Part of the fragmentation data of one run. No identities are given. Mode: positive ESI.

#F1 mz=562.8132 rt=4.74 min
344.1794 -- 100; 295.1633 -- 38; 345.1809 -- 35; 171.1589 -- 32; 177.1100 -- 30; 472.2945 -- 25; 199.1051 -- 25; 229.1189 -- 24; 244.0908 -- 23; 247.1254 -- 21; 246.1363 -- 21; 455.1997 -- 20; 217.1340 -- 18; 118.0835 -- 17

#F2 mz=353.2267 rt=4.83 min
353.2222 -- 100; 172.1019 -- 21; 255.0167 -- 17; 171.1099 -- 17; 327.0839 -- 17; 350.2281 -- 17; 172.9436 -- 15; 142.9516 -- 15; 98.0654 -- 14; 271.0988 -- 14; 223.1252 -- 13; 222.0573 -- 13; 289.1121 -- 11; 307.0711 -- 11

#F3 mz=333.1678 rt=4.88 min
333.1718 -- 100; 276.1090 -- 29; 312.9235 -- 19; 170.0279 -- 17; 234.1606 -- 16; 321.1232 -- 15; 240.0529 -- 13; 282.0855 -- 7; 310.0695 -- 7; 196.9580 -- 6; 163.1106 -- 4

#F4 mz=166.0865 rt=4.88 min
166.0882 -- 100; 84.9587 -- 57; 162.0054 -- 46; 137.1116 -- 32; 120.0830 -- 29; 142.9820 -- 25; 123.0449 -- 22; 125.9757 -- 19

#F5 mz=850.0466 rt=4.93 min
808.0020 -- 100; 850.0403 -- 46; 809.0257 -- 20; 319.9330 -- 16; 431.9595 -- 12; 315.9391 -- 11; 201.1304 -- 11; 675.9651 -- 11; 348.9799 -- 11; 252.1148 -- 10; 402.9751 -- 10; 525.3270 -- 10; 543.9521 -- 10; 248.9214 -- 9

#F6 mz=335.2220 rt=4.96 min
201.1269 -- 100; 274.1423 -- 47; 326.1668 -- 43; 333.1451 -- 41; 166.0789 -- 36; 213.1295 -- 36; 318.2393 -- 35; 171.1142 -- 31; 256.0653 -- 31; 298.1069 -- 31; 234.1057 -- 30; 239.1456 -- 30; 318.2172 -- 24; 98.1061 -- 23

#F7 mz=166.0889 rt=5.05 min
166.0898 -- 100; 120.0786 -- 63; 137.1059 -- 19

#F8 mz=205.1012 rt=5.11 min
188.0713 -- 100; 189.0774 -- 44; 205.0998 -- 25; 165.1154 -- 23; 118.0309 -- 18; 163.1010 -- 18; 146.0583 -- 18; 159.0865 -- 18; 164.0828 -- 9

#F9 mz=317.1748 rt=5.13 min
317.1791 -- 100; 271.1983 -- 23; 279.2369 -- 20; 244.1280 -- 18; 272.0695 -- 18; 105.0707 -- 17; 289.0901 -- 17; 283.2661 -- 15; 296.1603 -- 11; 221.2208 -- 9; 234.0927 -- 8

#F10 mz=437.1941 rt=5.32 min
437.1942 -- 100; 142.9417 -- 18; 131.0200 -- 18; 217.1823 -- 17; 116.0711 -- 16; 248.1181 -- 16; 251.1169 -- 16; 352.0605 -- 15; 435.0276 -- 15; 185.0610 -- 15; 406.1006 -- 15; 214.1095 -- 14; 303.1194 -- 14; 401.1776 -- 13

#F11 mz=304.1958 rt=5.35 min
302.3095 -- 100; 150.0602 -- 75; 304.1996 -- 57; 150.0337 -- 36; 152.0631 -- 19; 104.0600 -- 17; 256.2019 -- 17; 143.1190 -- 16; 284.2650 -- 14; 243.0959 -- 13; 293.1659 -- 13; 256.1798 -- 9; 206.0687 -- 8; 286.1865 -- 7

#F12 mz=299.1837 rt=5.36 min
299.1837 -- 100; 137.1339 -- 14; 280.2430 -- 13; 283.2703 -- 10; 276.2592 -- 9; 238.0996 -- 7; 257.2526 -- 7; 243.2099 -- 5

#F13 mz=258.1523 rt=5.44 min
258.1522 -- 100; 143.0637 -- 35; 212.1456 -- 33; 235.0453 -- 25; 131.1105 -- 21; 170.0939 -- 19; 223.2000 -- 19; 156.0790 -- 15; 156.0531 -- 11; 213.9824 -- 11; 196.9821 -- 10; 143.0193 -- 10; 232.0841 -- 3; 246.0658 -- 3

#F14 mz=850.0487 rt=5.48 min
808.0009 -- 100; 850.0379 -- 52; 808.9922 -- 29; 359.9690 -- 15; 675.9862 -- 13; 807.8734 -- 12; 451.9485 -- 11; 427.2448 -- 10; 299.9236 -- 10; 231.0921 -- 10; 668.1449 -- 9; 640.9815 -- 9; 248.9132 -- 8; 426.2449 -- 8

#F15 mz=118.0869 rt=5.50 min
118.0864 -- 100; 118.0509 -- 15; 118.1154 -- 10; 117.0500 -- 3

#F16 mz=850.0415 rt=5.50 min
807.9941 -- 100; 675.9849 -- 34; 808.9904 -- 33; 850.0328 -- 20; 227.9321 -- 15; 319.9284 -- 14; 695.9537 -- 13; 807.8463 -- 13; 289.1418 -- 12; 359.9487 -- 10; 212.9242 -- 10; 204.0549 -- 10; 322.9224 -- 10; 256.9566 -- 10

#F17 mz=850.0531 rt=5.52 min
807.9919 -- 100; 850.0500 -- 70; 695.9864 -- 23; 809.0417 -- 23; 563.9613 -- 23; 387.1628 -- 19; 317.9427 -- 19; 167.9438 -- 18; 804.7583 -- 17; 675.9703 -- 15; 438.1063 -- 14; 460.9778 -- 14; 236.9588 -- 14; 808.8816 -- 13

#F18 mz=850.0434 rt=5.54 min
808.0005 -- 100; 850.0402 -- 54; 675.9611 -- 19; 564.0033 -- 19; 437.1814 -- 17; 543.9574 -- 16; 808.8813 -- 15; 808.9626 -- 14; 504.9173 -- 13; 809.0314 -- 12; 185.0822 -- 12; 257.9396 -- 11; 290.7762 -- 11; 309.9801 -- 11

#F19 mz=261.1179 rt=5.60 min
219.0955 -- 100; 116.0746 -- 86; 203.0336 -- 81; 221.1446 -- 73; 143.0499 -- 41; 205.1277 -- 38

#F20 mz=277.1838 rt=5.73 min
221.1172 -- 100; 165.0565 -- 46; 222.1155 -- 25; 115.1162 -- 18; 137.0370 -- 16; 158.9849 -- 14; 179.0960 -- 13; 194.1249 -- 12; 233.1283 -- 10; 259.1064 -- 9; 165.1414 -- 3

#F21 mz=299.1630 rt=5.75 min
299.1631 -- 100; 282.2844 -- 15; 283.2808 -- 5; 259.2545 -- 3; 230.9926 -- 3; 271.0939 -- 3; 277.0853 -- 3; 283.0226 -- 3; 282.2163 -- 2; 238.2276 -- 2; 297.1186 -- 2; 86.0970 -- 2; 257.0381 -- 2; 257.2429 -- 2

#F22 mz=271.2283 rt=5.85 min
271.2304 -- 100; 179.1469 -- 20; 211.1302 -- 18; 97.0384 -- 16; 153.1281 -- 16; 165.1681 -- 15; 201.0897 -- 13; 109.0955 -- 12; 151.1411 -- 12; 110.1058 -- 11; 121.0994 -- 11; 217.1911 -- 10; 254.2230 -- 10; 191.0983 -- 10

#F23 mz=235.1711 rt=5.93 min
179.1066 -- 100

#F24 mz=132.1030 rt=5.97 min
132.0995 -- 100; 86.0968 -- 75

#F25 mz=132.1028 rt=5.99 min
132.1029 -- 100; 86.0982 -- 73

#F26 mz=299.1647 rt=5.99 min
299.1681 -- 100; 257.2632 -- 19; 295.0742 -- 11; 297.2375 -- 10; 294.9332 -- 9; 203.1828 -- 9; 211.1683 -- 7; 121.0977 -- 7; 239.7881 -- 5; 257.1797 -- 4; 239.1238 -- 2

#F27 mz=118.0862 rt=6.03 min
118.0874 -- 100; 118.0701 -- 66; 117.8719 -- 12; 118.0548 -- 12

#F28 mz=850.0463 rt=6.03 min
808.0004 -- 100; 850.0505 -- 49; 675.9769 -- 32; 809.0045 -- 20; 620.9903 -- 15; 553.0145 -- 12; 431.9581 -- 12; 563.9316 -- 11; 563.9679 -- 11; 283.0241 -- 10; 811.7941 -- 10; 210.9239 -- 10; 327.1631 -- 10; 348.9712 -- 10

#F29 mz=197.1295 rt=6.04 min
197.1315 -- 100; 169.1329 -- 13; 155.0616 -- 5; 168.0646 -- 3; 180.1128 -- 3; 187.1572 -- 3; 158.0059 -- 2; 170.1420 -- 2

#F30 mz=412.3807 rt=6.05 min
312.2887 -- 100; 255.2328 -- 64; 263.1333 -- 45; 191.1817 -- 35; 256.2430 -- 30; 343.9024 -- 28; 246.9208 -- 27; 344.1677 -- 26; 214.1250 -- 24; 243.1284 -- 23; 236.1493 -- 23; 293.2035 -- 19; 313.2643 -- 18; 283.2542 -- 16

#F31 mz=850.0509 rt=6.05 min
808.0044 -- 100; 850.0624 -- 20; 215.1438 -- 13; 809.0290 -- 13; 242.1522 -- 12; 693.9930 -- 11; 304.9192 -- 10; 339.9349 -- 9; 846.5114 -- 9; 434.9045 -- 9; 543.9691 -- 9; 808.9981 -- 9; 350.9077 -- 8; 420.2314 -- 8

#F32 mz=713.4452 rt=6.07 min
713.4463 -- 100; 261.1096 -- 20; 442.9289 -- 15; 267.1219 -- 15; 315.0483 -- 14; 303.1254 -- 14; 585.7698 -- 13; 693.8619 -- 13; 506.9409 -- 13; 600.3113 -- 13; 462.1793 -- 13; 669.3384 -- 13; 421.1733 -- 12; 258.1082 -- 12

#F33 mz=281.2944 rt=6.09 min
281.2940 -- 100; 149.0091 -- 12; 242.2852 -- 7; 259.0516 -- 6; 263.0418 -- 5; 231.9949 -- 5; 246.0387 -- 5; 227.7882 -- 1

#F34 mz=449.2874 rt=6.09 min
449.2887 -- 100; 215.0872 -- 6; 171.1102 -- 6; 419.1884 -- 5; 235.0400 -- 5; 200.1051 -- 4; 409.9807 -- 4; 447.1557 -- 3; 299.1553 -- 3; 382.8837 -- 3; 438.1913 -- 3; 447.2600 -- 2; 304.0686 -- 2; 237.9386 -- 2

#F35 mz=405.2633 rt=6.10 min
405.2612 -- 100; 376.1789 -- 16; 197.1353 -- 9; 228.9452 -- 8; 359.2209 -- 6; 228.8180 -- 6; 316.0718 -- 5; 383.2267 -- 4; 345.8845 -- 3; 293.9530 -- 2

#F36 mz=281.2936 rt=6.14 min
281.2971 -- 100; 197.1220 -- 8; 263.2498 -- 6; 164.9333 -- 5; 263.2230 -- 4; 145.8201 -- 3

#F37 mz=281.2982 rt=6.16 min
281.2953 -- 100; 221.0972 -- 16; 265.1785 -- 11; 223.2075 -- 7

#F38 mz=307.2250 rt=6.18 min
307.2292 -- 100; 303.1861 -- 20; 171.0137 -- 14; 304.9764 -- 11; 250.1845 -- 9

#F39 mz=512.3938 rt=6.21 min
312.2975 -- 100; 512.3959 -- 81; 255.2341 -- 78; 245.1185 -- 24; 338.2998 -- 22; 272.2630 -- 20; 123.1194 -- 16; 211.2021 -- 14; 273.9623 -- 13; 414.2905 -- 13; 217.1111 -- 12; 313.2986 -- 12; 335.0625 -- 12; 342.1556 -- 11

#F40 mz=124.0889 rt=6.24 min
124.0867 -- 100; 96.0857 -- 15

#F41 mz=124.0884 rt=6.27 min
124.0880 -- 100; 124.0394 -- 19

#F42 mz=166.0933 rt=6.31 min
166.0952 -- 100; 120.0797 -- 40; 131.0421 -- 27; 144.0008 -- 27; 162.0053 -- 24

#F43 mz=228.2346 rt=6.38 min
228.2355 -- 100; 181.0994 -- 8; 88.0722 -- 8; 183.1129 -- 7; 117.0225 -- 6; 182.0906 -- 5; 164.9240 -- 2

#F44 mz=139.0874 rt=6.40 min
139.0897 -- 100; 121.0846 -- 29; 121.0657 -- 13

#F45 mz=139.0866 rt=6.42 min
139.0890 -- 100; 111.0882 -- 17; 121.0853 -- 15; 80.9474 -- 13; 120.0458 -- 12; 116.9711 -- 10

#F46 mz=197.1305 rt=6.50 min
197.1302 -- 100; 169.1332 -- 11; 170.1135 -- 4; 151.9777 -- 4; 91.0556 -- 3; 163.1289 -- 3; 142.9702 -- 2

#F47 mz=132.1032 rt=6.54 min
132.1039 -- 100; 86.0992 -- 48

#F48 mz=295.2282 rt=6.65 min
295.2310 -- 100; 241.0392 -- 14; 293.2047 -- 9; 179.1422 -- 8

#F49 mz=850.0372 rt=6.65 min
808.0111 -- 100; 850.0350 -- 54; 299.9252 -- 20; 675.9554 -- 18; 544.0618 -- 17; 809.0293 -- 14; 327.1380 -- 13; 431.9437 -- 13; 230.9215 -- 13; 341.8987 -- 13; 693.9512 -- 13; 454.9810 -- 13; 543.9271 -- 12; 808.9722 -- 12

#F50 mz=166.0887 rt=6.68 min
120.0840 -- 100; 138.0449 -- 24; 121.1517 -- 16

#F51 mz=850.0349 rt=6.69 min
807.9938 -- 100; 850.0438 -- 48; 808.9932 -- 29; 675.9935 -- 19; 471.9660 -- 18; 548.9496 -- 17; 175.9857 -- 16; 411.9580 -- 15; 810.0006 -- 15; 808.9343 -- 15; 299.9227 -- 14; 809.1606 -- 12; 248.9079 -- 12; 578.8676 -- 11

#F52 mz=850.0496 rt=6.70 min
808.0026 -- 100; 675.9590 -- 27; 543.9475 -- 19; 809.0170 -- 18; 677.9869 -- 14; 340.9186 -- 14; 676.0057 -- 14; 236.9964 -- 13; 432.9636 -- 13; 226.9137 -- 13; 245.9324 -- 13; 276.9619 -- 13; 292.8625 -- 13; 246.0725 -- 12

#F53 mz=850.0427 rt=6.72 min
807.9992 -- 100; 850.0531 -- 43; 808.9955 -- 26; 807.9263 -- 22; 328.9582 -- 13; 675.9670 -- 11; 429.9521 -- 11; 807.8177 -- 10; 296.1542 -- 10; 303.1594 -- 10; 339.9200 -- 10; 591.3063 -- 9; 359.9677 -- 9; 247.9472 -- 8

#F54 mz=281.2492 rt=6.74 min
245.2299 -- 100; 155.1487 -- 96; 111.1240 -- 81; 111.0789 -- 77; 181.1646 -- 74; 206.0916 -- 73; 126.1407 -- 71; 235.2413 -- 64; 197.1957 -- 57; 97.0590 -- 54; 254.2555 -- 52; 189.1486 -- 51; 151.1115 -- 49; 235.2239 -- 49

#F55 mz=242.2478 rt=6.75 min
242.2473 -- 100; 197.1253 -- 4; 225.1244 -- 4; 99.1149 -- 2; 226.2016 -- 1

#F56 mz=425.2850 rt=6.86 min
425.2812 -- 100; 101.0603 -- 21; 164.9262 -- 21; 184.0663 -- 21; 267.0551 -- 20; 330.1107 -- 19; 373.3201 -- 18; 306.0312 -- 16; 392.2852 -- 14; 208.8603 -- 11; 423.2260 -- 10

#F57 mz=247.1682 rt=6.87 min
124.0887 -- 100; 247.1652 -- 36; 218.2086 -- 31; 228.1091 -- 13; 237.1023 -- 12

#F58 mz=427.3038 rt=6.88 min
118.0859 -- 100; 145.0525 -- 72; 304.8420 -- 62; 301.1771 -- 53; 149.0847 -- 48; 172.1085 -- 38; 425.2894 -- 38; 424.4206 -- 34; 425.2325 -- 22

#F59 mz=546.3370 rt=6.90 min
375.1752 -- 100; 487.2993 -- 98; 431.2373 -- 51; 263.0497 -- 46; 488.3100 -- 34; 319.1094 -- 20; 376.1698 -- 19; 489.2891 -- 12; 487.2030 -- 10; 432.2415 -- 9; 264.0526 -- 8; 337.1196 -- 8; 489.3455 -- 6; 375.2396 -- 6

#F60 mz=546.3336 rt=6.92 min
487.2973 -- 100; 375.1667 -- 76; 263.0517 -- 71; 488.3063 -- 41; 431.2495 -- 28; 376.1823 -- 20; 431.2181 -- 20; 320.1129 -- 19; 319.1079 -- 13; 489.3097 -- 10; 377.1664 -- 9; 489.2690 -- 7; 337.2395 -- 7; 361.1967 -- 7

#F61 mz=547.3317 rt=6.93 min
487.2948 -- 100; 488.3077 -- 54; 375.1787 -- 53; 509.2710 -- 34; 263.0512 -- 34; 319.1128 -- 29; 431.2283 -- 28; 376.1602 -- 23; 432.2358 -- 22; 376.1357 -- 17; 262.9341 -- 14; 461.1273 -- 12; 283.2646 -- 10; 279.1282 -- 10

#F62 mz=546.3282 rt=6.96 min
487.2950 -- 100; 375.1705 -- 52; 431.2322 -- 31; 487.2536 -- 23; 376.1745 -- 22; 488.2970 -- 22; 431.2003 -- 21; 489.3001 -- 21; 320.1161 -- 13; 263.0479 -- 12; 487.1900 -- 11; 165.0537 -- 10; 375.0851 -- 9; 449.0493 -- 8

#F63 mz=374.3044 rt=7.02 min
244.1683 -- 100; 245.0767 -- 94; 294.1302 -- 79; 162.9086 -- 66; 257.2548 -- 63; 325.1570 -- 61; 357.2976 -- 61; 257.1259 -- 60; 273.0589 -- 60; 309.0375 -- 51; 357.6507 -- 42

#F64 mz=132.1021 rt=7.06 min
132.1030 -- 100; 86.0944 -- 34

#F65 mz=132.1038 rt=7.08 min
132.1026 -- 100; 86.0997 -- 95; 116.0738 -- 16

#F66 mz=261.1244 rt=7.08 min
91.0519 -- 100; 124.1542 -- 100; 178.0515 -- 68; 220.1198 -- 60; 151.1421 -- 43; 234.7802 -- 26

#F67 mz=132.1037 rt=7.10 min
132.1042 -- 100; 109.0791 -- 30; 86.0950 -- 19; 121.9745 -- 12

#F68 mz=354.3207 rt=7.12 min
331.3083 -- 100; 349.2052 -- 50; 256.2368 -- 48; 332.3068 -- 46; 240.9904 -- 43; 93.0392 -- 41; 248.2111 -- 36; 349.3130 -- 31; 120.0366 -- 27; 256.2620 -- 27

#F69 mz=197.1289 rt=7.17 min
197.1320 -- 100; 169.1293 -- 16; 98.0451 -- 7

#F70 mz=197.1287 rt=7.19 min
197.1323 -- 100; 97.1013 -- 8

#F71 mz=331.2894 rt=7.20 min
313.2703 -- 100; 239.2382 -- 64; 97.0999 -- 33; 257.2448 -- 30; 240.2445 -- 30; 314.2843 -- 29; 183.0081 -- 22; 123.1213 -- 21; 111.1235 -- 20; 240.1590 -- 19; 171.1155 -- 18; 221.2196 -- 17; 93.0697 -- 16; 101.0600 -- 14

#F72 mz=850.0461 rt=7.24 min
808.0024 -- 100; 353.2654 -- 46; 850.0398 -- 33; 809.0299 -- 30; 808.0704 -- 29; 675.9735 -- 26; 175.9864 -- 20; 354.2792 -- 19; 676.0173 -- 19; 807.8602 -- 18; 359.9503 -- 18; 228.8967 -- 16; 227.9096 -- 16; 259.9547 -- 16

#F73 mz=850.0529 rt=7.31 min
808.0009 -- 100; 850.0403 -- 59; 543.9736 -- 57; 809.0067 -- 52; 319.9394 -- 35; 230.9380 -- 30; 320.9202 -- 26; 471.9815 -- 25; 236.9543 -- 24; 561.3313 -- 24; 262.9111 -- 23; 387.2009 -- 23; 442.0084 -- 23; 222.1081 -- 19

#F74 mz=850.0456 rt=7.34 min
808.0115 -- 100; 850.0521 -- 76; 675.9946 -- 32; 451.9517 -- 22; 353.2712 -- 21; 486.0650 -- 18; 525.1911 -- 18; 808.9859 -- 17; 809.0093 -- 17; 417.1976 -- 13; 236.9476 -- 12; 226.9516 -- 12; 236.9672 -- 12; 563.9604 -- 12

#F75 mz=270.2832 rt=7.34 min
270.2830 -- 100; 113.0976 -- 14; 123.1193 -- 11

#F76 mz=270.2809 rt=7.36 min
270.2832 -- 100; 228.2384 -- 8; 163.1424 -- 8; 229.9315 -- 4

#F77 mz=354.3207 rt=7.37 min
331.2942 -- 100; 97.1049 -- 95; 332.3171 -- 83; 306.9413 -- 70; 227.2129 -- 66; 230.1473 -- 54; 89.0361 -- 51; 253.0968 -- 46; 337.2982 -- 44; 131.0894 -- 41; 241.2083 -- 41; 313.2807 -- 41; 176.1579 -- 39; 265.1375 -- 32

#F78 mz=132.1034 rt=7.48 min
132.1047 -- 100; 86.0972 -- 50; 86.1754 -- 4

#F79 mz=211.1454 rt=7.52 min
211.1475 -- 100; 170.0971 -- 10; 149.0694 -- 9; 177.1744 -- 8; 131.9938 -- 6

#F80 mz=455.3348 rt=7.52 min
455.3398 -- 100; 411.1901 -- 5; 453.3188 -- 5; 419.2499 -- 2

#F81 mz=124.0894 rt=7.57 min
124.0881 -- 100; 83.0595 -- 12

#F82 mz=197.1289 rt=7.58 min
197.1323 -- 100; 169.1382 -- 10; 154.9657 -- 10; 80.9515 -- 6; 156.1766 -- 5

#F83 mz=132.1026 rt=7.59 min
132.1042 -- 100; 86.0988 -- 72; 86.0820 -- 30; 113.0653 -- 3

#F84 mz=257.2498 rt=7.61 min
257.2517 -- 100; 157.1222 -- 22; 144.0924 -- 21; 101.0632 -- 20; 179.1790 -- 19; 197.1354 -- 17; 107.0539 -- 17; 174.0097 -- 12

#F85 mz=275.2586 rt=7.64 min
233.1298 -- 100; 234.1267 -- 23; 251.1136 -- 9; 257.2436 -- 8; 251.1405 -- 5

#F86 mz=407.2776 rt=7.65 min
407.2759 -- 100; 266.1819 -- 13; 405.2997 -- 12; 211.1250 -- 10; 228.1801 -- 9; 239.2786 -- 8; 267.1512 -- 8; 222.1613 -- 8; 236.1563 -- 7; 405.2338 -- 6; 405.3941 -- 6; 354.1476 -- 6; 250.1750 -- 5; 376.1848 -- 3

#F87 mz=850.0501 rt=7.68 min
808.0009 -- 100; 808.9995 -- 21; 245.9385 -- 20; 563.9558 -- 15; 522.9689 -- 15; 563.9883 -- 14; 807.8547 -- 13; 675.9768 -- 11; 543.9073 -- 11; 313.2107 -- 11; 439.9934 -- 10; 654.8354 -- 10; 655.9713 -- 10; 284.1693 -- 10

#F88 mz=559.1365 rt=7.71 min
559.1353 -- 100; 373.1072 -- 27; 301.2220 -- 20; 211.1456 -- 14; 227.0109 -- 14; 301.0792 -- 14; 285.0039 -- 13; 199.0558 -- 12; 525.3869 -- 11; 223.0246 -- 11; 223.0595 -- 10; 239.2373 -- 10; 299.0638 -- 10; 361.1471 -- 10

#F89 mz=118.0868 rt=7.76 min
118.0913 -- 100; 118.0752 -- 19

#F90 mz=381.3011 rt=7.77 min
381.3024 -- 100; 338.3376 -- 35; 136.0310 -- 20; 195.0491 -- 14; 154.1021 -- 8

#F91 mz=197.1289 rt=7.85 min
197.1322 -- 100; 169.1402 -- 11; 181.0931 -- 10; 170.1426 -- 10; 135.1220 -- 8; 154.9731 -- 7; 158.9756 -- 5; 194.9192 -- 4; 92.8923 -- 3

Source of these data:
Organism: Staphylococcus hominis
Mass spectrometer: maXis
Preparation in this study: Cultures in Tryptic Soy Broth, freeze-thawed to lyse cells, supernatant cleaned with Phree phospholipid removal plate using methanol, dried, resuspended in methanol with internal standard; LC-MS/MS on maXis qTOF.
Sample: material: bacterial culture supernatant extract; medium: Tryptic Soy Broth; setting: healthy human skin isolate; extract: methanol
Title: Staphylococcus healthy skin isolates
